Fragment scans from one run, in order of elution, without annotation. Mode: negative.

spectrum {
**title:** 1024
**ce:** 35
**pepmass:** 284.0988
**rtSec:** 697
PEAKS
- 268.992 | 100.0
- 266.124 | 79.1
- 182.145 | 58.4
- 134.134 | 18.4
- 257.082 | 17.2
- 256.179 | 15.0
- 110.907 | 12.9
- 154.925 | 10.6
- 245.946 | 8.9
- 167.074 | 6.4
}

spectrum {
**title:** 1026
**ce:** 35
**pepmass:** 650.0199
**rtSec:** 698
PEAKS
- 565.513 | 100.0
- 614.114 | 97.8
- 479.792 | 84.0
- 569.870 | 70.3
- 506.860 | 63.6
- 575.125 | 60.0
- 502.117 | 54.3
- 378.230 | 44.1
- 432.738 | 43.8
- 631.863 | 38.3
}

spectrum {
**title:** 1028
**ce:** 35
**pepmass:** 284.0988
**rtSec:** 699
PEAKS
- 182.105 | 100.0
- 269.167 | 77.4
- 103.953 | 72.6
- 266.118 | 59.8
- 132.092 | 47.1
- 256.160 | 30.7
- 245.892 | 24.8
- 99.912 | 18.2
- 247.992 | 13.0
- 240.181 | 11.0
}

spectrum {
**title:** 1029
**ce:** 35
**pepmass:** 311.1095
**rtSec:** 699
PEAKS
- 269.252 | 100.0
- 293.111 | 41.9
- 225.217 | 30.5
- 251.060 | 26.9
- 267.124 | 26.7
- 209.107 | 19.6
- 131.110 | 19.6
- 113.088 | 18.1
- 239.142 | 16.8
}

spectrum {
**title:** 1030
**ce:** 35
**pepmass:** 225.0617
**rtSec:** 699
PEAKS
- 179.109 | 100.0
- 173.333 | 1.5
- 96.001 | 1.3
}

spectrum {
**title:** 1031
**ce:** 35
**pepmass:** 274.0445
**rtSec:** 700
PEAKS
- 131.047 | 100.0
- 104.037 | 39.6
- 113.053 | 11.4
- 95.043 | 2.9
- 256.159 | 2.7
- 114.063 | 2.7
- 213.843 | 1.5
- 201.228 | 1.1
- 200.008 | 1.1
- 245.986 | 1.1
}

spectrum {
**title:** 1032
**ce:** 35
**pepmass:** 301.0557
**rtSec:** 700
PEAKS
- 131.052 | 100.0
- 112.989 | 8.6
- 113.955 | 3.7
- 283.006 | 3.1
- 286.213 | 2.1
- 241.191 | 1.1
- 229.245 | 1.1
}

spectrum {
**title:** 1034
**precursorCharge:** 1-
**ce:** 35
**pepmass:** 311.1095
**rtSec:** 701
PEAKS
- 237.113 | 100.0
- 239.145 | 51.5
- 283.164 | 29.6
- 182.924 | 28.8
- 131.133 | 21.0
- 160.982 | 16.9
- 243.083 | 12.6
- 253.268 | 11.5
- 251.064 | 10.6
- 267.993 | 10.1
}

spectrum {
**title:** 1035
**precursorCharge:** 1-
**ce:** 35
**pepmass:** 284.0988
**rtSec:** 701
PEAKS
- 182.130 | 100.0
- 266.120 | 59.6
- 240.011 | 21.1
- 268.750 | 16.8
- 256.117 | 12.9
- 132.070 | 9.9
- 222.122 | 8.9
- 96.961 | 7.5
- 138.058 | 7.4
- 154.005 | 6.0
}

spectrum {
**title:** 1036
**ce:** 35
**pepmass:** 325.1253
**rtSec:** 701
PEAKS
- 193.096 | 100.0
- 265.066 | 42.4
- 247.083 | 8.0
- 113.016 | 5.9
- 132.010 | 4.9
- 307.051 | 4.7
- 309.897 | 2.9
- 268.156 | 2.0
- 118.866 | 1.9
- 148.906 | 1.8
}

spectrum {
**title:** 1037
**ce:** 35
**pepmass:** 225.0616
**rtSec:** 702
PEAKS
- 179.146 | 100.0
- 188.954 | 1.8
- 168.123 | 1.7
}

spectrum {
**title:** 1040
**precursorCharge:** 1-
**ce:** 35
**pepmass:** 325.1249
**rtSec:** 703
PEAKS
- 193.111 | 100.0
- 265.034 | 66.7
- 247.079 | 7.6
- 112.906 | 4.4
- 308.218 | 2.7
- 145.100 | 2.7
- 175.055 | 2.6
- 149.001 | 2.5
- 130.892 | 2.3
- 132.001 | 1.5
}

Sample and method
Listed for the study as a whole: Petroselinum crispum, blank sample
Instrument: LTQ-FT (Thermo Fisher Scientific)
Run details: cultivar: Paramount; treatment: greenhouse grown; organism: Petroselinum crispum; tissue: shoot
Title: LC-MS analysis of parsley
